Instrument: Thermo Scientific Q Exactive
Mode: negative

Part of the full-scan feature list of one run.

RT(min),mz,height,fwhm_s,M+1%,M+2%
1.45,226.996,7.0e4,9,-,-
1.45,449.173,6.3e4,4,-,-
1.45,319.176,6.3e4,9,-,-
1.45,97.965,5.7e4,5,-,-
1.45,174.987,5.1e4,3,-,-
1.45,469.220,4.8e4,6,-,-
1.45,154.966,4.6e4,9,-,-
1.45,185.154,4.0e4,48,-,-
1.45,225.026,3.3e5,12,-,-
1.45,541.073,2.6e5,6,25,103
1.45,168.832,2.4e5,10,-,-
1.45,166.833,1.7e5,10,-,-
1.45,138.890,1.5e5,7,-,-
1.45,227.023,1.2e5,10,-,-
1.45,180.859,1.0e5,6,-,-
1.45,333.091,9.9e4,10,-,-
1.45,192.049,9.5e4,5,-,-
1.45,545.068,8.5e4,6,-,-
1.45,210.931,7.1e4,16,-,-
1.45,178.978,6.3e4,16,-,-
1.45,162.906,6.0e4,10,-,-
1.45,170.829,4.5e4,8,-,-
1.45,411.335,3.9e4,3,-,-
1.45,168.030,3.7e4,16,-,-
1.46,159.905,1.6e5,5,-,-
1.46,176.981,1.2e5,18,-,-
1.46,154.934,5.4e4,16,-,-
1.46,205.049,4.4e4,8,-,-
1.47,130.996,3.1e5,13,-,-
1.47,150.887,1.3e5,17,-,-
1.47,130.957,1.2e5,8,-,-
1.47,152.936,8.4e4,16,-,-
1.47,173.004,6.8e4,13,-,-
1.47,317.059,4.2e4,5,-,-
1.48,167.834,1.3e5,18,-,-
1.48,276.978,7.3e4,10,-,-
1.48,210.842,7.2e4,15,-,-
1.48,120.987,4.5e4,35,-,-
1.49,792.531,4.6e4,12,-,-
1.49,125.024,4.2e4,11,-,-
1.49,152.047,3.5e4,19,-,-
1.50,258.921,7.5e4,15,-,-
1.50,186.958,3.5e4,9,-,-
1.51,169.017,5.8e4,19,-,-
1.51,132.993,5.2e4,13,-,-
1.51,74.940,3.7e4,16,-,-
1.52,168.914,1.1e5,19,-,-
1.52,329.922,4.3e4,15,-,-
1.52,299.259,3.0e4,5,-,-
1.53,330.919,1.5e5,17,-,-
1.53,816.531,1.1e5,16,53,35
1.53,248.973,8.2e4,21,-,-
1.53,148.864,6.4e4,15,-,-
1.53,276.931,5.4e4,15,-,-
1.53,99.020,4.0e4,20,-,-
1.53,127.874,3.9e4,15,-,-
1.53,130.944,3.6e4,20,-,-
1.53,165.067,3.5e4,24,-,-
1.53,173.009,3.2e4,9,-,-
1.54,199.954,6.4e4,19,-,-
1.54,244.137,3.2e4,5,-,-
1.55,246.008,8.1e4,15,-,-
1.55,251.013,3.3e4,6,-,-
1.55,180.030,3.1e4,6,-,-
1.56,146.867,2.0e5,18,-,-
1.56,170.911,7.5e4,18,-,-
1.56,332.916,6.5e4,16,-,-
1.56,200.951,4.1e4,18,-,-
1.56,302.928,3.3e4,8,-,-
1.57,128.892,3.1e5,18,-,-
1.57,252.941,2.5e5,19,-,-
1.57,250.019,1.1e5,16,-,-
1.57,254.938,8.9e4,21,-,-
1.57,188.035,7.0e4,26,-,-
1.57,251.945,6.5e4,18,-,-
1.57,132.946,4.7e4,15,-,-
1.57,253.217,4.6e4,19,-,-
1.57,331.919,3.9e4,11,-,-
1.57,253.941,3.6e4,17,-,-
1.58,140.964,2.6e5,7,-,-
1.58,141.071,2.1e5,5,-,-
1.58,84.951,7.3e4,18,-,-
1.58,197.720,6.8e4,7,-,-
1.59,130.889,3.0e5,18,-,-
1.59,144.870,1.7e5,19,-,-
1.60,197.958,1.5e5,21,-,-
1.60,139.015,3.2e4,5,-,-
1.62,129.893,5.0e4,17,-,-
1.63,132.886,1.0e5,17,-,-
1.63,131.890,4.7e4,12,-,-
1.66,212.970,5.5e4,15,-,-
1.68,129.006,5.9e4,31,-,-
1.69,82.030,8.4e4,50,-,-
1.69,99.009,7.6e4,25,-,-
1.72,242.961,4.0e4,22,-,-
1.75,140.964,1.1e5,4,-,-
1.75,120.987,3.2e4,3,-,-
1.77,136.017,7.4e4,56,-,-
1.79,177.845,3.8e4,24,-,-
1.80,179.842,3.6e4,23,-,-
1.81,258.819,3.7e4,10,-,-
1.81,403.264,3.5e4,11,-,-
1.81,256.822,3.3e4,11,-,-
1.82,215.051,8.5e4,12,-,-
1.82,141.071,6.5e4,4,-,-
1.83,221.842,6.0e4,9,-,-
1.83,460.330,5.2e4,11,-,-
1.83,105.960,3.9e4,38,-,-
1.83,175.965,3.2e4,14,-,-
1.83,253.827,3.1e4,14,-,-
1.84,259.816,2.0e5,11,-,-
1.84,219.845,9.1e4,12,-,-
1.84,187.107,3.8e4,16,-,-
1.85,87.973,6.5e4,12,-,-
1.87,117.929,3.6e4,24,-,-
1.87,202.958,3.4e4,11,-,-
1.89,140.976,1.7e5,11,-,-
1.89,142.973,1.5e5,11,-,-
1.89,459.327,1.5e5,12,-,-
1.89,200.960,8.8e4,12,-,-
1.89,144.970,5.5e4,11,-,-
1.89,116.004,4.5e4,12,-,-
1.89,118.001,3.1e4,14,-,-
1.90,325.184,3.4e5,14,17,18
1.90,186.104,3.1e5,17,-,-
1.90,297.153,2.2e5,13,-,-
1.90,301.217,1.5e5,4,19,-
1.90,118.918,9.6e4,5,-,-
1.90,146.966,7.0e4,8,-,-
1.90,180.032,5.6e4,3,-,-
1.90,181.135,5.6e4,13,-,-
1.90,519.347,5.5e4,14,-,-
1.90,339.200,5.3e4,14,-,-
1.90,218.031,4.0e4,8,-,-
1.90,206.942,3.9e4,24,-,-
1.90,142.925,3.8e4,16,-,-
1.90,137.061,3.3e4,23,-,-
1.90,219.027,3.0e4,9,-,-
1.91,160.935,3.4e5,19,-,-
1.91,116.929,3.0e5,26,-,-
1.91,281.249,2.3e5,3,17,-
1.91,299.202,2.3e5,3,-,-
1.91,126.905,2.2e5,27,-,-
1.91,140.994,1.5e5,5,-,-
1.91,159.939,9.6e4,17,-,-
1.91,295.264,6.9e4,4,-,-
1.91,142.991,6.3e4,3,-,-
1.91,236.096,4.6e4,12,-,-
1.91,269.249,4.1e4,5,-,-
1.91,161.936,3.9e4,14,-,-
1.91,177.092,3.4e4,35,-,-
1.92,297.243,3.0e5,3,-,-
1.92,180.034,3.0e5,2,-,-
1.92,430.390,2.9e5,2,25,-
1.92,236.105,2.8e5,2,-,-
1.92,241.073,2.6e5,3,-,-
1.92,202.091,2.4e5,2,-,-
1.92,95.025,2.4e5,3,-,-
1.92,123.057,2.1e5,3,-,-
1.92,269.212,2.1e5,4,-,-
1.92,265.075,2.0e5,3,-,-
1.92,221.155,1.9e5,3,-,-
1.92,271.228,1.8e5,3,-,-
1.92,331.150,1.8e5,2,-,-
1.92,243.009,1.6e5,3,-,-
1.92,273.134,1.5e5,3,-,-
1.92,259.119,1.5e5,4,-,-
1.92,402.359,1.4e5,2,-,-
1.92,255.197,1.3e5,2,-,-
1.92,205.035,1.2e5,4,-,-
1.92,184.098,1.1e5,4,-,-
1.92,406.346,9.2e4,2,-,-
1.92,450.230,8.8e4,2,-,-
1.92,188.035,8.8e4,3,-,-
1.92,347.171,7.6e4,3,-,-
1.92,269.139,7.3e4,3,-,-
1.92,382.301,7.3e4,2,-,-
1.92,299.259,7.1e4,2,-,-
1.92,864.575,7.1e4,4,-,-
1.92,287.150,6.9e4,2,-,-
1.92,411.158,6.2e4,3,-,-
1.92,313.239,6.1e4,3,-,-
1.92,94.965,5.3e4,10,-,-
1.92,231.087,5.2e4,5,-,-
1.92,384.298,5.2e4,2,-,-
1.92,196.011,5.1e4,5,-,-
1.92,241.217,5.0e4,6,-,-
1.92,303.145,5.0e4,13,-,-
1.92,435.202,4.9e4,3,-,-
1.92,213.186,4.5e4,9,-,-
1.92,227.165,4.5e4,6,-,-
1.92,341.137,4.0e4,5,-,-
1.92,411.179,3.9e4,3,-,-
1.92,275.150,3.9e4,4,-,-
1.92,415.174,3.8e4,7,-,-
1.92,399.179,3.3e4,8,-,-
1.92,153.092,3.3e4,17,-,-
1.92,211.097,3.1e4,6,-,-
1.92,139.076,3.1e4,40,-,-
1.93,329.190,3.5e5,2,-,-
1.93,339.145,3.4e5,2,-,-
1.93,840.575,3.2e5,3,54,13
1.93,356.103,3.0e5,2,-,-
1.93,578.302,3.0e5,2,31,29
1.93,347.153,2.8e5,2,-,-
1.93,578.346,2.7e5,2,24,-
1.93,319.176,2.5e5,4,15,-
1.93,480.309,2.4e5,2,-,-
1.93,317.161,1.9e5,3,-,-
1.93,816.531,1.9e5,4,56,26
1.93,554.302,1.8e5,2,34,-
1.93,132.900,1.7e5,13,-,-
1.93,599.320,1.7e5,2,-,-
1.93,98.967,1.6e5,18,-,-
1.93,213.150,1.6e5,4,-,-
1.93,381.192,1.5e5,2,-,-
1.93,159.030,1.5e5,3,-,-
1.93,333.192,1.5e5,2,-,-
1.93,816.575,1.4e5,3,46,-
1.93,192.049,1.3e5,2,-,-
1.93,333.092,1.3e5,2,-,-
1.93,619.289,1.2e5,2,-,-
1.93,452.278,1.2e5,3,-,-
1.93,140.963,1.1e5,4,-,-
1.93,215.092,1.1e5,4,-,-
1.93,163.076,1.1e5,4,-,-
1.93,331.176,1.0e5,3,-,-
1.93,580.362,1.0e5,2,-,-
1.93,512.268,9.8e4,2,-,-
1.93,595.288,9.8e4,2,-,-
1.93,556.317,9.4e4,2,-,-
1.93,500.278,9.0e4,2,-,-
1.93,792.531,8.3e4,4,-,-
1.93,391.197,6.9e4,4,-,-
1.93,333.156,6.9e4,4,-,-
1.93,335.171,6.9e4,6,-,-
1.93,315.145,6.8e4,2,-,-
1.93,307.140,6.7e4,2,-,-
1.93,541.149,6.5e4,2,-,-
1.93,410.201,6.5e4,2,-,-
1.93,365.182,6.2e4,2,-,-
1.93,375.202,6.1e4,4,-,-
1.93,345.192,5.9e4,2,-,-
1.93,277.129,5.8e4,24,-,-
1.93,866.590,5.6e4,4,-,-
1.93,179.035,5.6e4,4,-,-
1.93,141.072,5.5e4,3,-,-
1.93,868.607,5.3e4,4,-,-
1.93,297.134,4.7e4,2,-,-
1.93,301.166,4.6e4,3,-,-
1.93,524.299,4.6e4,2,-,-
1.93,257.139,4.4e4,4,-,-
1.93,405.213,4.4e4,3,-,-
1.93,361.187,4.1e4,6,-,-
1.93,245.103,3.7e4,16,-,-
1.93,165.056,3.3e4,38,-,-
1.93,810.528,3.1e4,3,-,-
1.94,167.035,4.1e4,11,-,-
1.94,123.045,3.2e4,28,-,-
1.94,844.562,3.2e4,2,-,-
1.95,78.919,3.4e5,7,-,-
1.95,305.160,1.8e5,7,-,-
1.95,164.838,1.2e5,17,-,-
1.95,168.832,5.8e4,14,-,-
1.96,141.070,1.5e5,9,-,-
1.96,223.020,5.1e4,15,-,-
1.96,238.913,3.2e4,14,-,-
1.99,166.835,1.4e5,16,-,-
1.99,180.859,6.9e4,16,-,-
1.99,199.954,6.7e4,40,-,-
1.99,136.862,6.3e4,24,-,-
1.99,177.860,4.9e4,14,-,-
2.00,178.859,5.0e4,14,-,-
2.00,174.861,4.1e4,14,-,-
2.01,158.847,7.9e4,24,-,-
2.02,155.866,9.9e4,20,-,-
2.02,146.966,3.4e4,10,-,-
2.03,251.945,6.2e4,21,-,-
2.03,179.038,5.3e4,26,-,-
2.03,138.860,3.7e4,19,-,-
2.03,121.073,3.0e4,8,-,-
2.04,125.899,1.5e5,16,-,-
2.04,267.054,5.3e4,10,-,-
2.04,234.976,4.4e4,15,-,-
2.05,201.025,3.4e5,23,8,14
2.05,252.941,2.4e5,24,-,-
2.05,192.067,1.6e5,11,-,-
2.05,197.958,1.6e5,41,-,-
2.05,159.905,1.1e5,9,13,-
2.05,209.949,9.8e4,7,-,-
2.05,200.951,4.7e4,40,-,-
2.05,165.041,4.3e4,13,-,-
2.05,234.931,3.9e4,27,-,-
2.05,199.964,3.5e4,21,-,-
2.05,156.866,3.5e4,18,-,-
2.05,276.978,3.4e4,11,-,-
2.06,153.869,1.6e5,20,-,-
2.06,140.964,1.4e5,16,-,-
2.06,291.145,5.9e4,16,-,-
2.06,202.026,4.1e4,21,-,-
2.06,131.890,3.2e4,25,-,-
2.07,119.017,8.3e4,18,-,-
2.07,127.897,8.2e4,17,-,-
2.08,125.900,2.0e5,18,-,-
2.08,216.981,1.8e5,21,8,-
2.08,141.071,1.3e5,7,-,-
2.09,161.842,4.1e4,14,-,-
2.10,176.961,1.9e5,49,-,-
2.12,173.968,1.2e5,36,-,-
2.12,164.984,9.8e4,38,-,-
2.12,208.991,4.2e4,31,-,-
2.12,120.987,3.2e4,16,-,-
2.15,178.051,2.4e5,13,10,-
2.16,464.301,3.2e4,6,-,-
2.17,90.019,8.5e4,20,-,-
2.18,126.905,5.5e4,12,-,-
2.19,172.098,5.7e4,24,-,-
2.19,152.937,3.4e4,38,-,-
2.24,278.938,6.2e4,40,-,-
2.24,208.061,3.8e4,26,-,-
2.25,147.066,4.7e4,23,-,-
2.29,166.018,1.0e5,28,-,-
2.30,140.963,4.6e4,5,-,-
2.31,146.028,4.5e4,19,-,-
2.34,242.961,8.4e4,38,-,-
2.34,148.864,3.4e4,40,-,-
2.36,144.870,1.1e5,43,-,-
2.43,169.007,4.7e4,14,-,-
2.44,329.483,2.5e5,12,-,-
2.44,328.484,2.1e5,10,-,-
2.44,330.481,2.0e5,11,-,-
2.44,301.983,1.3e5,12,-,-
2.44,327.486,1.2e5,10,-,-
2.44,356.983,1.1e5,10,-,-
2.44,354.986,1.1e5,10,-,-
2.44,462.989,1.0e5,12,-,-
2.44,355.984,1.0e5,8,-,-
2.44,460.992,6.5e4,12,-,-
2.44,357.981,6.5e4,10,-,-
2.44,332.478,5.2e4,9,-,-
2.44,299.985,5.2e4,12,-,-
2.44,498.324,4.2e4,8,-,-
2.44,353.987,3.7e4,10,-,-
2.44,326.487,3.4e4,8,-,-
2.44,176.952,3.4e4,12,-,-
2.44,500.322,3.4e4,10,-,-
2.44,694.666,3.4e4,10,-,-
2.44,497.659,3.1e4,8,-,-
2.44,226.004,3.0e4,16,-,-
2.45,74.940,2.3e5,12,-,-
2.45,106.923,1.3e5,11,-,-
2.45,303.980,8.9e4,13,-,-
2.45,250.976,8.1e4,12,-,-
2.45,246.982,7.2e4,13,-,-
2.45,464.986,6.4e4,13,27,43
2.45,146.967,5.8e4,12,-,-
2.45,222.010,5.0e4,14,-,-
2.45,237.003,4.6e4,15,-,-
2.45,498.990,4.4e4,9,-,-
2.45,178.949,3.9e4,14,-,-
2.45,499.656,3.7e4,7,-,-
2.45,461.991,3.4e4,10,-,-
2.45,235.006,3.3e4,14,-,-
2.46,199.970,1.4e5,12,-,-
2.46,248.979,1.3e5,12,-,-
2.46,116.004,1.1e5,16,-,-
2.46,91.967,8.2e4,12,-,-
2.46,409.986,4.5e4,8,-,-
2.46,305.977,3.8e4,10,-,-
2.46,515.992,3.2e4,9,-,-
2.47,123.949,2.5e5,12,-,-
2.47,125.946,2.4e5,12,-,-
2.47,108.920,1.3e5,12,-,-
2.47,127.944,8.6e4,11,-,-
2.47,110.917,4.0e4,12,-,-
2.48,144.030,1.8e5,22,-,-
2.48,331.480,1.0e5,11,-,-
2.48,118.001,7.4e4,17,-,-
2.48,183.999,5.6e4,18,-,-
2.48,171.004,4.8e4,15,-,-
2.48,198.934,4.3e4,18,-,-
2.48,463.987,4.0e4,11,-,-
2.49,224.007,6.1e4,17,-,-
2.49,200.931,5.7e4,20,-,-
2.49,182.002,5.5e4,18,-,-
2.49,358.980,4.5e4,10,-,-
2.49,349.996,3.7e4,12,-,-
2.50,102.020,9.2e4,13,-,-
2.51,100.040,8.4e4,21,-,-
2.51,110.899,5.4e4,41,-,-
2.51,286.968,4.8e4,28,-,-
2.51,241.965,4.5e4,35,-,-
2.53,365.246,9.8e4,26,22,34
2.53,302.928,4.3e4,29,-,-
2.53,277.941,3.4e4,38,-,-
2.54,96.922,2.3e5,43,-,-
2.54,123.049,5.5e4,14,-,-
2.54,285.972,3.4e4,31,-,-
2.55,88.004,2.9e5,29,-,-
2.55,189.040,2.6e5,3,-,-
